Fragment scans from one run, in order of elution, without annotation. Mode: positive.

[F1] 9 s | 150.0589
[105.030,10000] [107.036,2201] [150.059,8074]

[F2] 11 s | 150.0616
[82.010,744] [88.008,372] [100.020,1534] [105.030,628] [110.005,1675] [118.030,419] [127.984,558] [128.015,10000] [129.018,628] [138.049,767] [146.028,5303] [148.036,605] [150.062,581]

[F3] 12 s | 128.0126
[81.996,824] [82.008,1236] [83.001,824] [84.954,1208] [86.952,549] [86.985,604] [96.991,797] [100.020,1346] [100.069,439] [101.018,879] [104.983,1483] [110.006,1044] [117.035,659] [118.028,1511] [119.022,577] [123.009,1373] [128.016,10000]

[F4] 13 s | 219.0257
[90.973,209] [106.040,164] [126.053,164] [146.999,164] [147.035,358] [155.025,254] [155.998,485] [164.027,216] [174.095,246] [177.060,254] [178.062,172] [182.028,209] [183.055,291] [185.035,172] [191.039,1127] [195.011,261] [200.043,2515] [203.068,202] [207.027,284] [209.047,1335] [215.038,172] [219.025,10000]

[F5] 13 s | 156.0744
[83.056,515] [95.056,195] [110.067,6216] [111.071,250] [120.019,156] [128.016,1108] [133.000,156] [134.038,281] [143.049,242] [146.025,398] [147.024,156] [151.045,148] [152.028,203] [156.074,10000]

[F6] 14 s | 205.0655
[76.033,321] [105.028,137] [118.050,143] [121.011,161] [126.050,244] [128.016,161] [130.083,262] [131.016,137] [142.047,399] [144.013,131] [145.018,143] [145.047,274] [158.113,196] [161.028,226] [162.041,143] [172.115,143] [173.042,143] [176.033,286] [194.059,179] [198.052,196] [203.053,2399] [205.066,10000]

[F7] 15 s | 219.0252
[115.055,667] [115.084,762] [116.067,1285] [130.047,619] [159.069,1190] [170.040,524] [172.104,547] [173.088,690] [174.074,714] [178.062,643] [184.057,547] [186.077,714] [191.037,1024] [200.045,2905] [200.084,833] [201.084,1595] [202.069,738] [202.106,1857] [209.046,619] [217.079,571] [217.109,738] [219.026,10000]

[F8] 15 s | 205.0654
[76.035,412] [84.041,507] [85.062,656] [97.023,675] [109.025,563] [110.067,1013] [117.049,431] [130.044,1650] [142.043,619] [143.049,976] [145.047,1032] [145.071,507] [152.028,450] [156.061,732] [158.121,525] [176.055,544] [177.057,619] [186.070,656] [188.052,675] [197.098,488] [203.054,2964] [205.067,10000]

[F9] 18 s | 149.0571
[84.039,789] [97.024,195] [102.049,503] [105.029,1239] [126.048,210] [130.047,1389] [132.054,150] [134.031,195] [136.073,135] [137.027,173] [149.057,10000]

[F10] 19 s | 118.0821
[94.937,513] [118.081,10000]

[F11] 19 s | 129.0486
[83.083,173] [84.039,5776] [101.015,240] [108.103,173] [111.039,252] [111.089,123] [112.080,386] [129.048,10000]

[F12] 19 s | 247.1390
[84.037,1068] [86.092,971] [98.973,777] [112.082,745] [130.040,777] [159.026,1036] [161.010,1036] [174.025,1165] [175.117,2330] [176.120,939] [184.010,809] [187.107,1230] [188.088,1359] [190.992,874] [192.046,1165] [193.039,939] [201.997,1165] [202.105,1327] [204.973,809] [215.051,809] [228.071,939] [247.143,10000]

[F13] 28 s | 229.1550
[94.951,773] [105.028,507] [129.019,533] [135.943,560] [138.060,826] [142.084,453] [148.976,667] [149.053,1306] [150.060,533] [153.088,613] [163.936,613] [163.963,453] [166.047,1680] [169.080,587] [184.058,1520] [186.950,746] [187.018,507] [187.070,613] [187.953,693] [207.016,560] [229.152,10000]

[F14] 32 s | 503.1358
[163.072,662] [174.012,738] [189.002,611] [225.125,585] [233.083,585] [247.051,916] [261.978,534] [269.033,840] [282.016,662] [287.052,942] [311.104,662] [334.099,662] [340.076,789] [341.081,2112] [362.007,636] [363.999,560] [384.996,585] [398.147,560] [435.507,560] [463.941,687] [500.129,789] [503.137,10000]

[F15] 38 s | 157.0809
[106.992,665] [111.041,499] [111.083,855] [112.025,594] [124.970,641] [128.948,404] [132.977,641] [133.975,1069] [134.987,451] [137.100,618] [139.037,428] [146.971,546] [157.081,10000]

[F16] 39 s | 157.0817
[97.060,576] [125.001,916] [125.031,949] [134.984,712] [145.001,1187] [147.045,746] [157.081,10000]

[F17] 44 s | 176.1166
[84.954,850] [131.045,1157] [138.986,544] [148.036,816] [157.083,1327] [158.000,1428] [159.096,1259] [176.117,10000]

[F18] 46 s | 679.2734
[234.084,270] [279.015,315] [312.978,247] [321.052,304] [337.101,3149] [338.111,562] [341.087,259] [344.079,236] [358.004,338] [365.073,247] [365.136,10000] [366.139,1541] [367.148,1013] [378.020,326] [414.968,259] [426.968,326] [459.976,293] [496.900,259] [515.952,270] [544.288,338] [607.955,281] [676.852,259]

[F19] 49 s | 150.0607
[105.028,7717] [107.943,1969] [145.045,1732] [146.031,2283] [150.058,10000]

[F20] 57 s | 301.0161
[122.947,284] [129.090,328] [142.939,761] [178.996,269] [181.042,343] [184.068,254] [185.082,731] [185.151,388] [186.088,1805] [189.015,269] [195.050,313] [205.037,313] [221.058,10000] [222.058,2000] [223.056,2119] [223.832,254] [234.014,328] [252.846,284] [257.059,298] [267.106,269] [273.964,433] [299.046,478]

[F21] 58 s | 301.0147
[108.065,224] [123.115,213] [157.078,478] [158.078,244] [159.077,335] [169.013,234] [169.059,325] [171.072,285] [183.040,234] [183.063,274] [185.078,732] [186.089,1605] [187.093,620] [204.030,620] [204.058,285] [209.072,264] [210.969,345] [221.059,10000] [222.062,1067] [223.051,1006] [235.084,244] [301.013,1148]

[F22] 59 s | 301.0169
[129.997,300] [151.031,312] [157.085,204] [169.023,216] [169.055,360] [175.084,252] [183.069,216] [184.064,228] [186.087,1175] [187.089,1295] [205.034,444] [211.015,384] [221.057,10000] [222.061,2399] [223.051,2074] [224.060,216] [236.967,348] [246.019,384] [247.053,252] [257.082,252] [285.074,288] [299.127,288]

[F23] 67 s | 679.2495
[105.033,349] [164.922,404] [239.987,349] [250.969,551] [337.053,404] [337.103,5718] [338.109,1048] [339.104,404] [365.135,10000] [366.139,3547] [367.144,809] [422.776,349] [457.159,386] [465.738,349] [513.114,496] [515.353,680] [518.985,331] [570.071,368] [591.007,349] [601.795,551] [623.006,331] [672.978,404]

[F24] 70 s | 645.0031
[233.056,1739] [246.908,3259] [320.904,2500] [329.088,2174] [337.105,7717] [351.144,2825] [408.135,2390] [489.855,2717] [495.024,2608] [498.034,3479] [582.992,3043] [619.956,2608] [626.408,2282] [629.162,1739] [639.950,1956] [645.010,10000]

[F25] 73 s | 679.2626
[265.035,583] [337.104,4116] [338.119,353] [339.115,442] [364.212,283] [365.092,318] [365.137,10000] [366.133,1290] [366.236,300] [367.145,371] [404.077,389] [429.009,477] [450.813,689] [491.074,336] [540.425,283] [560.827,336] [564.386,548] [565.940,283] [566.014,300] [605.078,283]

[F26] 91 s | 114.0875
[79.056,376] [90.944,974] [96.074,443] [108.955,1017] [114.087,10000]

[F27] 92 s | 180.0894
[107.082,703] [119.044,674] [125.091,562] [133.059,562] [139.054,787] [143.002,983] [143.104,1461] [150.057,703] [157.051,983] [161.056,1096] [166.095,674] [170.063,703] [171.088,10000] [173.200,843] [175.986,618] [180.090,6826]

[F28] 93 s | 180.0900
[83.053,936] [107.083,635] [114.983,703] [118.042,836] [134.023,769] [141.957,635] [143.105,703] [147.054,569] [147.074,1204] [157.048,936] [164.985,1237] [171.084,10000] [174.978,535] [175.028,769] [180.090,6221]

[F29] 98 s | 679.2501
[268.959,969] [337.107,10000] [337.149,1211] [338.108,1903] [365.135,9966] [365.333,727] [366.117,1072] [366.148,2145] [367.150,623] [372.900,727] [396.020,623] [401.065,588] [466.955,1177] [490.983,588] [498.998,588] [513.956,1107] [546.111,865] [568.141,692] [588.893,900] [601.083,727] [622.037,1696] [676.894,1142]

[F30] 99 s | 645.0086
[129.048,3044] [149.059,6956] [183.096,2754] [267.049,3478] [315.120,4058] [333.211,3044] [337.096,10000] [365.134,3188] [366.851,2464] [373.358,2609] [399.115,4638] [457.255,3914] [474.372,4058] [481.264,3624] [537.819,2319] [546.008,2754] [561.794,2464] [562.050,2319] [595.046,2319] [605.990,2464] [645.006,9276]

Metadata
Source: Homo sapiens
Mass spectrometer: maXis
Clinical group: healthy
Material: skin
Project: DrugMetabolism
